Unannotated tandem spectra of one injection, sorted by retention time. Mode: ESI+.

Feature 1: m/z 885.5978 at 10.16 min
226.9521 | 10,
290.9069 | 8,
343.2512 | 7,
380.0228 | 7,
410.4713 | 9,
413.2653 | 60,
414.2672 | 10,
460.2361 | 7,
494.5638 | 41,
495.2991 | 100,
495.5719 | 18,
496.3005 | 21,
496.5701 | 12,
497.3052 | 12

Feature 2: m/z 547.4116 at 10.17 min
107.0454 | 20,
166.0577 | 37,
193.1163 | 25,
219.1017 | 35,
265.0842 | 21,
287.1511 | 20,
294.0892 | 20,
305.1328 | 68,
320.1581 | 20,
413.2626 | 21,
503.2385 | 30,
516.2509 | 24,
545.3739 | 100,
545.8201 | 23

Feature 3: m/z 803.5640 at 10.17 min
158.9607 | 7,
197.0757 | 5,
249.1993 | 5,
301.1411 | 15,
381.1570 | 5,
383.3235 | 5,
398.1740 | 6,
413.2639 | 100,
414.2701 | 22,
481.1937 | 5,
498.8905 | 6,
733.5401 | 5,
800.6900 | 6,
801.5020 | 6

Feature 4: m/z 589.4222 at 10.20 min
103.0537 | 33,
201.0686 | 44,
255.1470 | 33,
335.2015 | 38,
336.2590 | 41,
336.9199 | 35,
424.3195 | 45,
451.3763 | 76,
452.4028 | 36,
525.2795 | 100,
538.6646 | 39,
573.4069 | 43,
587.4081 | 82,
587.4700 | 58

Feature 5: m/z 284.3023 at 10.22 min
49.9646 | 68,
107.0848 | 70,
111.1174 | 86,
124.9718 | 90,
140.9222 | 67,
158.0429 | 62,
158.9550 | 73,
216.9233 | 70,
217.0571 | 67,
244.8889 | 60,
261.8930 | 63,
266.2874 | 100,
282.1720 | 60,
282.2824 | 65

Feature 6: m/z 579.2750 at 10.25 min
306.8953 | 22,
453.2250 | 24,
475.2496 | 26,
477.2664 | 24,
492.2150 | 27,
503.2461 | 100,
504.2495 | 57,
505.2556 | 73,
506.2599 | 23,
536.2645 | 31,
537.2836 | 83,
551.2681 | 22,
553.2659 | 25,
577.4124 | 23

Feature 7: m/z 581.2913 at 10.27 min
423.2574 | 15,
454.2349 | 24,
477.2585 | 19,
503.2414 | 22,
505.2558 | 45,
506.2595 | 22,
507.2668 | 24,
509.2880 | 16,
535.2692 | 22,
536.2741 | 13,
537.2856 | 39,
553.2819 | 16,
579.2595 | 100,
579.5048 | 13

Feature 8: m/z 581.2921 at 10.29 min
423.2560 | 27,
466.2023 | 25,
503.2458 | 47,
504.2415 | 24,
505.2585 | 84,
506.2673 | 49,
509.2909 | 37,
535.2639 | 28,
537.2869 | 54,
538.2858 | 77,
553.2776 | 32,
555.2964 | 24,
579.2584 | 100,
579.3533 | 25

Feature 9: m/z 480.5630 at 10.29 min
97.0978 | 58,
163.1450 | 61,
189.0244 | 58,
243.2944 | 59,
254.2856 | 100,
256.3018 | 81,
282.3126 | 68,
306.8954 | 56,
342.1209 | 53,
390.3350 | 54,
398.9817 | 53,
431.9472 | 54,
439.3578 | 73,
464.5195 | 55

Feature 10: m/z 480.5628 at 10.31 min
86.0805 | 70,
188.1169 | 62,
253.2627 | 61,
254.2848 | 93,
271.3130 | 59,
277.1862 | 65,
307.1972 | 72,
340.2274 | 75,
347.9429 | 62,
393.7393 | 65,
441.2742 | 74,
464.5148 | 100,
477.3544 | 70,
477.3907 | 70

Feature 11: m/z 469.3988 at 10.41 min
73.0726 | 7,
226.9469 | 8,
260.2173 | 10,
276.9440 | 8,
311.2754 | 8,
333.1680 | 7,
373.2174 | 8,
394.3669 | 7,
449.8351 | 7,
466.3987 | 8,
466.5352 | 100,
467.1702 | 7,
467.3524 | 8,
467.5373 | 85

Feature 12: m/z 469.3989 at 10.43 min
163.1478 | 8,
163.9110 | 9,
184.8935 | 9,
245.1074 | 9,
298.2099 | 9,
330.9309 | 9,
362.0263 | 8,
368.3625 | 8,
393.3762 | 8,
425.3337 | 9,
427.2802 | 11,
428.3188 | 8,
466.5304 | 100,
467.5369 | 76

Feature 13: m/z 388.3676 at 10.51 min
105.0709 | 100,
105.0862 | 54,
122.0962 | 46,
184.8883 | 54,
210.9461 | 46,
240.9004 | 39,
252.8741 | 88,
284.3002 | 43,
296.3260 | 56,
320.8616 | 54,
367.3279 | 53,
374.1065 | 63,
385.3026 | 40,
386.3474 | 57

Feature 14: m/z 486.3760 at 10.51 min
119.0825 | 34,
209.0628 | 35,
242.9373 | 39,
289.0872 | 37,
301.1486 | 43,
302.7636 | 41,
330.2722 | 49,
362.1814 | 45,
431.2934 | 39,
441.2574 | 34,
483.3596 | 100,
483.5332 | 92,
484.4129 | 37,
484.5300 | 66

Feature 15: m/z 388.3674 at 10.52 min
100.0775 | 46,
105.0687 | 100,
114.1376 | 38,
182.0735 | 41,
320.8533 | 46,
320.8889 | 58,
339.1562 | 56,
342.2346 | 39,
349.1987 | 37,
349.6782 | 39,
368.3317 | 45,
385.2908 | 68,
386.2911 | 37,
386.3342 | 37

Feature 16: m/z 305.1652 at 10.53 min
96.0844 | 77,
100.9531 | 40,
109.0959 | 44,
163.9593 | 51,
212.1502 | 49,
221.7588 | 41,
237.9380 | 41,
241.1754 | 43,
258.2756 | 42,
303.1336 | 47,
303.1916 | 100

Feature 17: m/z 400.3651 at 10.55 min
107.0869 | 72,
129.9870 | 79,
155.0846 | 90,
173.0864 | 68,
201.1595 | 81,
210.9318 | 72,
226.9519 | 68,
242.8878 | 75,
265.2533 | 100,
285.8177 | 74,
301.1523 | 84,
335.1696 | 74,
357.1451 | 97,
398.2067 | 90

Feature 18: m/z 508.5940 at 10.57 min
158.9597 | 69,
159.9650 | 63,
201.0688 | 77,
255.1536 | 85,
306.8894 | 65,
373.1597 | 100,
401.3297 | 69,
437.2268 | 69,
467.3078 | 69,
467.3466 | 69,
469.3709 | 77,
490.4232 | 66,
505.3651 | 66,
506.3574 | 91

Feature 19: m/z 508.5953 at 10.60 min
130.0729 | 59,
157.0733 | 56,
223.1328 | 56,
226.9485 | 97,
235.1674 | 64,
266.1739 | 60,
311.2926 | 61,
333.3021 | 56,
369.7992 | 69,
371.1676 | 100,
405.3622 | 65,
465.5280 | 72,
475.7952 | 69,
505.3658 | 61

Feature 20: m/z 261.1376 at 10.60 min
64.9437 | 84,
126.9482 | 94,
188.9992 | 96,
259.1142 | 92,
259.2904 | 100

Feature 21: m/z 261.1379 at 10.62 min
53.0219 | 49,
148.1135 | 45,
216.1577 | 40,
242.8876 | 40,
247.1524 | 60,
257.0936 | 46,
259.1157 | 100

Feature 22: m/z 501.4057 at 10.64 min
49.9070 | 11,
151.1552 | 10,
158.9648 | 14,
184.8861 | 10,
226.9512 | 100,
294.9382 | 12,
362.9265 | 34,
421.3493 | 10,
437.2271 | 18,
458.9439 | 13,
499.2906 | 13,
499.3678 | 17,
499.4429 | 10,
499.6073 | 10

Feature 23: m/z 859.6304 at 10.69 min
226.9473 | 19,
252.8729 | 9,
318.8667 | 9,
381.3389 | 9,
403.8412 | 8,
441.2952 | 100,
442.2977 | 21,
443.3061 | 12,
444.2971 | 11,
453.3367 | 11,
566.8777 | 9,
583.8625 | 10,
673.4251 | 9,
678.9315 | 9

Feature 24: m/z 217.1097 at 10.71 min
127.1457 | 52,
174.0720 | 76,
200.9192 | 46,
215.0939 | 65,
215.1289 | 100

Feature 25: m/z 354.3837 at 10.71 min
116.1063 | 16,
130.1297 | 16,
158.9798 | 15,
175.0501 | 17,
189.0677 | 20,
216.9278 | 20,
270.3072 | 21,
284.2926 | 100,
285.2946 | 48,
298.3125 | 19,
307.8647 | 17,
309.3086 | 19,
317.1384 | 15,
352.3256 | 17

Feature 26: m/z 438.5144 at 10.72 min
185.8876 | 58,
243.1169 | 40,
278.1209 | 53,
288.2550 | 43,
329.2490 | 52,
362.1128 | 53,
371.1685 | 100,
381.3934 | 43,
397.3682 | 41,
400.3613 | 50,
402.3668 | 44,
432.3681 | 59,
435.3237 | 42,
436.3635 | 50

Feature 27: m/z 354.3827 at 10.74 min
158.9648 | 25,
186.1730 | 24,
218.1786 | 22,
243.8440 | 21,
268.2925 | 21,
276.9676 | 21,
284.2922 | 100,
285.2959 | 34,
286.1475 | 23,
290.9243 | 21,
298.0381 | 26,
315.0619 | 21,
351.3183 | 24,
352.1962 | 21

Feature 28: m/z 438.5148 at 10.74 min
111.0503 | 63,
213.1865 | 60,
243.2942 | 61,
245.0607 | 63,
259.0215 | 76,
273.0402 | 73,
329.3868 | 87,
355.3811 | 60,
371.1665 | 100,
372.1613 | 66,
397.3452 | 61,
400.2664 | 60,
436.2136 | 58,
436.2841 | 58

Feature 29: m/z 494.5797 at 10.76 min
115.0733 | 11,
155.1073 | 10,
158.9633 | 15,
184.8885 | 14,
226.9511 | 100,
227.2043 | 10,
238.1721 | 11,
293.9643 | 11,
336.8485 | 12,
358.2881 | 14,
362.9265 | 34,
453.8336 | 11,
492.3007 | 17,
492.5521 | 30

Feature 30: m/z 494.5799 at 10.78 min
90.9771 | 31,
155.0654 | 20,
158.9651 | 25,
173.1552 | 19,
226.9506 | 100,
227.1356 | 20,
231.7904 | 19,
242.2812 | 24,
280.6907 | 19,
345.7317 | 23,
447.8011 | 20,
452.4923 | 19,
455.3077 | 25,
492.5495 | 31

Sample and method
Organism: Cyanobacteria
MS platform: maXis
Preparation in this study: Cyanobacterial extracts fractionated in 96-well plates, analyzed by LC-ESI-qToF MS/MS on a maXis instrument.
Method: LC-ESI-qToF MS/MS, maXis
Study: Cyanobacteria
